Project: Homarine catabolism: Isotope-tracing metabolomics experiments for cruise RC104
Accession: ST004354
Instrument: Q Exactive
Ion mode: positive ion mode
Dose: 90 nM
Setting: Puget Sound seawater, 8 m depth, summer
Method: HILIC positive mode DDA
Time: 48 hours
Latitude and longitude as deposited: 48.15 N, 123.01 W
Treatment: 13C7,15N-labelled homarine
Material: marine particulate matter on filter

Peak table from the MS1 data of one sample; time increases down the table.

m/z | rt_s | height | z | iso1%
134.0811 | 699 | 3.9e4 | - | -
156.9840 | 699 | 3.3e4 | - | -
296.0462 | 699 | 2.9e4 | - | -
141.0138 | 699 | 2.4e4 | - | -
246.0217 | 699 | 2.4e4 | - | -
288.0345 | 699 | 2.2e4 | - | -
376.0142 | 699 | 1.6e4 | - | -
353.9805 | 699 | 1.5e4 | - | -
203.1106 | 699 | 1.4e4 | - | -
275.1234 | 699 | 1.3e4 | - | -
103.0869 | 699 | 1.2e4 | - | -
160.0123 | 699 | 1.1e4 | - | -
184.1121 | 699 | 1.0e4 | - | -
282.1180 | 700 | 7.7e4 | 1 | 14
165.0639 | 700 | 7.7e4 | - | -
275.0709 | 700 | 7.4e4 | 1 | 16
156.9905 | 700 | 4.6e4 | - | -
215.0885 | 700 | 1.8e4 | - | -
396.3944 | 700 | 1.7e4 | - | -
140.0470 | 700 | 1.5e4 | - | -
167.0613 | 700 | 1.5e4 | - | -
308.9900 | 700 | 1.1e4 | - | -
117.1388 | 700 | 1.1e4 | - | -
107.0607 | 700 | 1.1e4 | - | -
184.1807 | 700 | 9.9e3 | - | -
396.9697 | 702 | 4.3e4 | - | -
271.0078 | 702 | 3.3e4 | - | -
241.1544 | 702 | 2.1e4 | - | -
158.9860 | 702 | 1.9e4 | - | -
217.1293 | 702 | 1.7e4 | - | -
234.1334 | 702 | 1.6e4 | - | -
243.0163 | 702 | 1.2e4 | - | -
112.0759 | 702 | 1.2e4 | - | -
368.9574 | 702 | 1.1e4 | - | -
317.1929 | 702 | 1.1e4 | - | -
241.0187 | 703 | 6.1e4 | - | -
240.9980 | 703 | 4.5e4 | - | -
151.0352 | 703 | 2.3e4 | - | -
542.9398 | 703 | 1.9e4 | - | -
123.0073 | 703 | 1.9e4 | - | -
286.1128 | 703 | 1.5e4 | - | -
162.9843 | 703 | 1.3e4 | - | -
219.0796 | 703 | 1.1e4 | - | -
99.9877 | 703 | 1.0e4 | - | -
314.0004 | 704 | 6.9e4 | 1 | 18
140.0148 | 704 | 2.4e4 | - | -
184.1079 | 704 | 1.9e4 | - | -
99.0407 | 704 | 1.6e4 | - | -
137.9802 | 704 | 1.3e4 | - | -
164.6118 | 704 | 1.3e4 | - | -
359.1382 | 704 | 1.2e4 | - | -
288.1312 | 704 | 1.1e4 | - | -
647.8831 | 704 | 1.1e4 | - | -
204.0866 | 704 | 1.0e4 | - | -
199.0058 | 706 | 5.7e4 | - | -
201.0388 | 706 | 4.5e4 | - | -
163.0327 | 706 | 3.8e4 | - | -
125.0760 | 706 | 3.6e4 | - | -
496.9169 | 706 | 1.8e4 | - | -
216.1228 | 706 | 1.8e4 | - | -
185.0258 | 706 | 1.8e4 | - | -
414.9801 | 706 | 1.8e4 | - | -
224.0365 | 706 | 1.6e4 | - | -
230.0176 | 706 | 1.6e4 | - | -
135.0666 | 706 | 1.6e4 | - | -
168.0501 | 706 | 1.4e4 | - | -
396.1247 | 706 | 1.4e4 | - | -
145.0970 | 706 | 1.3e4 | - | -
254.9986 | 706 | 1.2e4 | - | -
135.1014 | 706 | 8.7e3 | - | -
100.1124 | 707 | 4.1e4 | - | -
161.0919 | 707 | 2.9e4 | - | -
95.0495 | 707 | 2.5e4 | - | -
270.0108 | 707 | 2.5e4 | - | -
210.0722 | 707 | 2.3e4 | - | -
194.1022 | 707 | 1.5e4 | - | -
91.0535 | 707 | 1.4e4 | - | -
131.0469 | 707 | 1.3e4 | - | -
154.9477 | 707 | 9.3e3 | - | -
123.0490 | 708 | 4.6e4 | - | -
105.0426 | 708 | 2.8e4 | - | -
101.0713 | 708 | 2.7e4 | - | -
143.0550 | 708 | 2.4e4 | - | -
397.9705 | 708 | 1.8e4 | - | -
120.9724 | 708 | 1.8e4 | - | -
279.0010 | 708 | 1.7e4 | - | -
453.9738 | 708 | 1.4e4 | - | -
498.9499 | 708 | 1.4e4 | - | -
130.9328 | 708 | 1.3e4 | - | -
136.0636 | 708 | 1.1e4 | - | -
182.0277 | 708 | 9.2e3 | - | -
284.9877 | 710 | 4.1e4 | - | -
123.0311 | 710 | 3.4e4 | - | -
148.0733 | 710 | 3.4e4 | - | -
334.1260 | 710 | 2.8e4 | - | -
152.0931 | 710 | 2.6e4 | - | -
171.0763 | 710 | 2.5e4 | - | -
239.9846 | 710 | 2.2e4 | - | -
352.9799 | 710 | 2.0e4 | - | -
261.0554 | 710 | 1.2e4 | - | -
517.8908 | 710 | 1.0e4 | - | -
311.9659 | 710 | 9.4e3 | - | -
132.1019 | 711 | 8.9e4 | - | -
146.0753 | 711 | 4.1e4 | - | -
138.0548 | 711 | 3.7e4 | - | -
207.0726 | 711 | 3.6e4 | - | -
172.1160 | 711 | 1.8e4 | - | -
143.0815 | 711 | 1.5e4 | - | -
162.1124 | 711 | 1.4e4 | - | -
165.1465 | 711 | 1.3e4 | - | -
74.5311 | 711 | 1.2e4 | - | -
159.0170 | 713 | 3.3e4 | - | -
170.0575 | 713 | 2.6e4 | - | -
491.2233 | 713 | 2.6e4 | - | -
164.0802 | 713 | 2.6e4 | - | -
122.6880 | 713 | 1.6e4 | - | -
247.9603 | 713 | 1.6e4 | - | -
167.0431 | 713 | 1.2e4 | - | -
649.8809 | 713 | 1.0e4 | - | -
98.0604 | 713 | 9.9e3 | - | -
189.1232 | 713 | 8.7e3 | - | -
318.1118 | 714 | 7.0e4 | - | -
123.3942 | 714 | 1.5e4 | - | -
286.1507 | 714 | 1.5e4 | - | -
261.1439 | 714 | 9.0e3 | - | -
142.0018 | 716 | 1.6e4 | - | -
222.0239 | 716 | 1.3e4 | - | -
201.0012 | 716 | 1.2e4 | - | -
223.0207 | 716 | 1.2e4 | - | -
418.9514 | 716 | 1.1e4 | - | -
141.0063 | 717 | 8.9e4 | - | -
209.0518 | 717 | 1.6e4 | - | -
97.0288 | 717 | 1.2e4 | - | -
178.0709 | 717 | 1.1e4 | - | -
313.1430 | 717 | 1.1e4 | - | -
525.8933 | 717 | 1.0e4 | - | -
237.9871 | 718 | 5.4e4 | - | -
267.9762 | 718 | 1.9e4 | - | -
111.0555 | 718 | 1.4e4 | - | -
239.9639 | 718 | 1.1e4 | - | -
273.2534 | 718 | 9.2e3 | - | -
143.0107 | 720 | 5.8e4 | - | -
365.0925 | 720 | 3.0e4 | - | -
319.1131 | 720 | 2.8e4 | - | -
348.0700 | 720 | 2.4e4 | - | -
325.1125 | 720 | 2.1e4 | - | -
142.0479 | 720 | 1.8e4 | - | -
543.9410 | 720 | 1.1e4 | - | -
160.0603 | 720 | 1.1e4 | - | -
236.0739 | 720 | 1.0e4 | - | -
127.0390 | 720 | 1.0e4 | - | -
406.1189 | 720 | 9.9e3 | - | -
175.1228 | 720 | 9.7e3 | - | -
648.8841 | 720 | 8.8e3 | - | -
365.1050 | 721 | 3.3e4 | - | -
175.1076 | 721 | 1.4e4 | - | -
145.0494 | 721 | 9.5e3 | - | -
499.9508 | 721 | 8.7e3 | - | -
288.0839 | 721 | 8.6e3 | - | -
159.0170 | 723 | 2.8e4 | - | -
232.9835 | 723 | 2.1e4 | - | -
83.0177 | 723 | 1.1e4 | - | -
88.0398 | 724 | 5.1e4 | - | -
136.0618 | 724 | 3.7e4 | - | -
388.1808 | 724 | 2.0e4 | - | -
501.9132 | 724 | 1.7e4 | - | -
190.9563 | 724 | 1.4e4 | - | -
307.9559 | 724 | 1.2e4 | - | -
502.9141 | 724 | 1.1e4 | - | -
99.5315 | 724 | 1.1e4 | - | -
96.0448 | 725 | 1.0e4 | - | -
266.1231 | 727 | 6.2e4 | - | -
263.1057 | 727 | 1.1e4 | - | -
247.1286 | 727 | 1.1e4 | - | -
134.0640 | 727 | 9.9e3 | - | -
523.8952 | 727 | 9.7e3 | - | -
154.0047 | 727 | 8.7e3 | - | -
210.0609 | 728 | 2.2e4 | - | -
238.9878 | 728 | 2.1e4 | - | -
196.0566 | 728 | 2.0e4 | - | -
498.9146 | 728 | 9.0e3 | - | -
190.0708 | 730 | 3.1e4 | - | -
251.0874 | 730 | 1.7e4 | - | -
69.0341 | 730 | 1.6e4 | - | -
392.2870 | 730 | 1.1e4 | - | -
116.0344 | 730 | 1.1e4 | - | -
167.0493 | 733 | 3.7e4 | - | -
253.9646 | 734 | 1.7e4 | - | -
178.1225 | 734 | 1.3e4 | - | -
288.9999 | 734 | 9.4e3 | - | -
238.0323 | 735 | 2.0e4 | - | -
123.3940 | 735 | 1.5e4 | - | -
163.5243 | 735 | 9.7e3 | - | -
238.0520 | 737 | 2.0e4 | - | -
209.0519 | 737 | 1.4e4 | - | -
295.0362 | 737 | 1.3e4 | - | -
275.0720 | 737 | 1.1e4 | - | -
254.0297 | 737 | 9.9e3 | - | -
180.0616 | 738 | 8.6e4 | 1 | 15
279.0588 | 738 | 5.1e4 | - | -
151.0639 | 738 | 3.4e4 | - | -
274.0683 | 738 | 3.3e4 | - | -
203.1137 | 738 | 1.8e4 | - | -
219.0729 | 738 | 1.3e4 | - | -
261.1436 | 738 | 8.8e3 | - | -
210.0722 | 739 | 2.6e4 | - | -
80.0500 | 739 | 2.1e4 | - | -
131.0339 | 739 | 1.7e4 | - | -
228.2320 | 739 | 1.2e4 | - | -
245.0616 | 739 | 1.2e4 | - | -
141.0063 | 741 | 7.6e4 | - | -
233.0381 | 741 | 4.7e4 | - | -
292.0625 | 741 | 4.1e4 | - | -
268.0602 | 741 | 2.5e4 | - | -
85.0289 | 741 | 2.1e4 | - | -
103.0523 | 741 | 2.0e4 | - | -
87.0550 | 741 | 1.9e4 | - | -
257.0994 | 741 | 1.8e4 | - | -
117.0660 | 741 | 1.8e4 | - | -
134.0569 | 741 | 1.6e4 | - | -
294.0600 | 741 | 1.5e4 | - | -
409.1100 | 741 | 1.4e4 | - | -
339.0646 | 741 | 1.4e4 | - | -
385.0850 | 741 | 1.2e4 | - | -
338.1818 | 741 | 1.2e4 | - | -
359.0237 | 741 | 1.1e4 | - | -
107.0657 | 741 | 1.1e4 | - | -
152.0674 | 742 | 8.5e4 | - | -
85.0419 | 742 | 6.7e4 | - | -
136.0636 | 742 | 4.8e4 | - | -
89.0553 | 742 | 4.7e4 | - | -
317.0826 | 742 | 4.4e4 | - | -
133.0616 | 742 | 2.9e4 | - | -
118.0613 | 742 | 2.2e4 | - | -
212.0570 | 742 | 2.2e4 | - | -
169.0457 | 742 | 1.8e4 | - | -
350.0529 | 742 | 1.5e4 | - | -
212.0533 | 742 | 1.3e4 | - | -
66.0345 | 742 | 1.2e4 | - | -
143.1542 | 742 | 1.1e4 | - | -
159.0076 | 742 | 9.6e3 | - | -
140.0817 | 742 | 9.4e3 | - | -
333.0600 | 742 | 8.7e3 | - | -
171.0763 | 744 | 5.9e4 | - | -
339.2639 | 744 | 4.9e4 | - | -
229.0668 | 744 | 3.7e4 | - | -
308.0400 | 744 | 3.0e4 | - | -
291.0285 | 744 | 2.6e4 | - | -
523.2057 | 744 | 2.1e4 | - | -
198.0525 | 744 | 2.1e4 | - | -
253.0834 | 744 | 2.1e4 | - | -
165.0508 | 744 | 2.0e4 | - | -
134.0632 | 744 | 2.0e4 | - | -
233.1243 | 744 | 1.8e4 | - | -
232.0041 | 744 | 1.0e4 | - | -
357.0624 | 744 | 1.0e4 | - | -
357.0262 | 745 | 4.1e4 | - | -
336.0523 | 745 | 2.2e4 | - | -
206.0773 | 745 | 2.0e4 | - | -
217.0600 | 745 | 1.9e4 | - | -
188.0668 | 745 | 1.8e4 | - | -
215.0888 | 745 | 1.7e4 | - | -
293.0634 | 745 | 1.6e4 | - | -
272.1714 | 745 | 1.4e4 | - | -
259.0301 | 745 | 1.1e4 | - | -
125.0470 | 745 | 1.0e4 | - | -
352.0298 | 745 | 1.0e4 | - | -
249.0156 | 745 | 1.0e4 | - | -
223.0326 | 745 | 9.8e3 | - | -
138.0549 | 746 | 8.5e4 | - | -
252.1439 | 746 | 7.8e4 | - | -
146.0754 | 746 | 6.4e4 | - | -
285.1442 | 746 | 6.1e4 | - | -
129.0659 | 746 | 5.7e4 | - | -
236.1490 | 746 | 5.1e4 | - | -
155.0813 | 746 | 3.8e4 | - | -
179.0735 | 746 | 3.7e4 | - | -
76.0763 | 746 | 2.7e4 | - | -
238.0448 | 746 | 1.6e4 | - | -
221.0881 | 746 | 1.5e4 | - | -
202.0709 | 746 | 1.2e4 | - | -
81.5211 | 746 | 1.1e4 | - | -
338.0498 | 746 | 9.5e3 | - | -
168.0782 | 748 | 3.6e4 | - | -
253.0797 | 748 | 1.6e4 | - | -
89.0714 | 748 | 1.5e4 | - | -
99.0556 | 748 | 1.3e4 | - | -
88.0520 | 748 | 1.3e4 | - | -
147.5952 | 748 | 1.2e4 | - | -
163.5244 | 748 | 1.1e4 | - | -
148.5275 | 748 | 1.1e4 | - | -
246.1559 | 749 | 9.2e4 | - | -
538.1972 | 749 | 2.5e4 | - | -
105.0450 | 749 | 2.2e4 | - | -
527.1579 | 749 | 2.0e4 | - | -
236.1127 | 749 | 1.8e4 | - | -
87.0486 | 749 | 1.7e4 | - | -
257.1526 | 749 | 1.3e4 | - | -
398.0425 | 749 | 1.3e4 | - | -
341.0509 | 749 | 1.2e4 | - | -
169.0932 | 749 | 8.9e3 | - | -
522.2026 | 751 | 8.7e4 | - | -
227.0337 | 751 | 7.5e4 | - | -
194.0845 | 751 | 5.1e4 | - | -
382.0650 | 751 | 4.8e4 | - | -
219.0973 | 751 | 3.2e4 | - | -
284.1965 | 751 | 2.2e4 | - | -
285.6459 | 751 | 1.6e4 | - | -
83.5364 | 751 | 1.5e4 | - | -
141.1385 | 751 | 1.4e4 | - | -
527.1461 | 751 | 1.1e4 | - | -
333.1878 | 751 | 9.6e3 | - | -
144.0655 | 752 | 3.1e4 | - | -
276.1665 | 752 | 2.6e4 | - | -
168.0502 | 752 | 1.1e4 | - | -
164.6119 | 752 | 1.1e4 | - | -
114.1109 | 754 | 1.3e4 | - | -
86.0453 | 754 | 1.3e4 | - | -
215.0885 | 754 | 1.3e4 | - | -
185.0703 | 754 | 1.2e4 | - | -
151.0641 | 755 | 4.2e4 | - | -
145.0606 | 755 | 2.4e4 | - | -
325.0037 | 755 | 1.0e4 | - | -
96.0448 | 755 | 1.0e4 | - | -
228.0371 | 755 | 1.0e4 | - | -
218.1498 | 756 | 4.2e4 | - | -
89.1078 | 756 | 3.2e4 | - | -
113.0711 | 756 | 2.6e4 | - | -
341.0384 | 756 | 1.8e4 | - | -
247.1592 | 756 | 1.5e4 | - | -
399.1440 | 756 | 1.3e4 | - | -
248.1602 | 756 | 1.3e4 | - | -
384.1144 | 756 | 1.2e4 | - | -
145.0971 | 756 | 1.0e4 | - | -
249.1080 | 756 | 1.0e4 | - | -
154.0048 | 756 | 9.9e3 | - | -
137.0559 | 756 | 9.6e3 | - | -
95.0495 | 758 | 3.2e4 | - | -
124.9998 | 758 | 1.5e4 | - | -
206.0552 | 758 | 1.4e4 | - | -
220.0814 | 758 | 1.3e4 | - | -
107.0607 | 758 | 1.1e4 | - | -
123.0151 | 759 | 1.3e4 | - | -
106.0527 | 759 | 1.3e4 | - | -
528.0351 | 759 | 1.1e4 | - | -
141.0063 | 761 | 6.1e4 | - | -
98.0604 | 761 | 9.6e3 | - | -
700.2501 | 762 | 2.1e4 | - | -
265.0796 | 763 | 4.8e4 | - | -
308.0638 | 763 | 1.1e4 | - | -
163.0794 | 763 | 9.6e3 | - | -
205.1182 | 764 | 3.9e4 | - | -
95.0496 | 764 | 3.4e4 | - | -
120.1021 | 764 | 2.6e4 | - | -
205.0818 | 764 | 1.3e4 | - | -
83.0380 | 764 | 9.0e3 | - | -
197.0406 | 766 | 4.3e4 | - | -
685.2586 | 766 | 2.3e4 | - | -
204.0866 | 766 | 1.5e4 | - | -
215.0885 | 767 | 1.6e4 | - | -
174.0396 | 767 | 1.2e4 | - | -
123.3941 | 767 | 1.2e4 | - | -
95.0859 | 767 | 8.9e3 | - | -
277.0129 | 767 | 8.7e3 | - | -
135.0418 | 769 | 1.3e4 | - | -
237.0007 | 769 | 1.1e4 | - | -
536.1648 | 769 | 1.0e4 | - | -
305.0714 | 769 | 9.6e3 | - | -
175.1228 | 769 | 9.4e3 | - | -
68.0501 | 769 | 9.2e3 | - | -
116.0344 | 769 | 8.9e3 | - | -
684.2553 | 770 | 6.7e4 | - | -
141.0063 | 770 | 6.0e4 | - | -
862.3024 | 770 | 1.0e4 | - | -
200.0072 | 770 | 9.5e3 | - | -
84.0118 | 771 | 5.0e4 | - | -
201.0344 | 771 | 3.8e4 | - | -
276.1187 | 771 | 1.9e4 | - | -
275.1346 | 771 | 1.5e4 | - | -
247.1286 | 771 | 1.2e4 | - | -
139.9878 | 771 | 1.0e4 | - | -
130.0975 | 771 | 8.6e3 | - | -
112.0508 | 773 | 2.3e4 | - | -
106.0379 | 773 | 1.1e4 | - | -
213.0182 | 773 | 9.8e3 | - | -
172.1523 | 773 | 9.1e3 | - | -
186.1852 | 773 | 8.6e3 | - | -
88.0398 | 774 | 2.9e4 | - | -
219.0225 | 774 | 1.7e4 | - | -
223.0561 | 774 | 1.4e4 | - | -
74.0243 | 774 | 1.3e4 | - | -
99.0556 | 774 | 9.6e3 | - | -
315.0035 | 774 | 8.8e3 | - | -
238.0671 | 776 | 3.2e4 | - | -
462.2176 | 776 | 3.2e4 | - | -
439.1417 | 776 | 2.1e4 | - | -
254.0446 | 776 | 1.4e4 | - | -
236.0738 | 776 | 1.1e4 | - | -
103.0869 | 777 | 1.2e4 | - | -
319.1141 | 777 | 9.8e3 | - | -
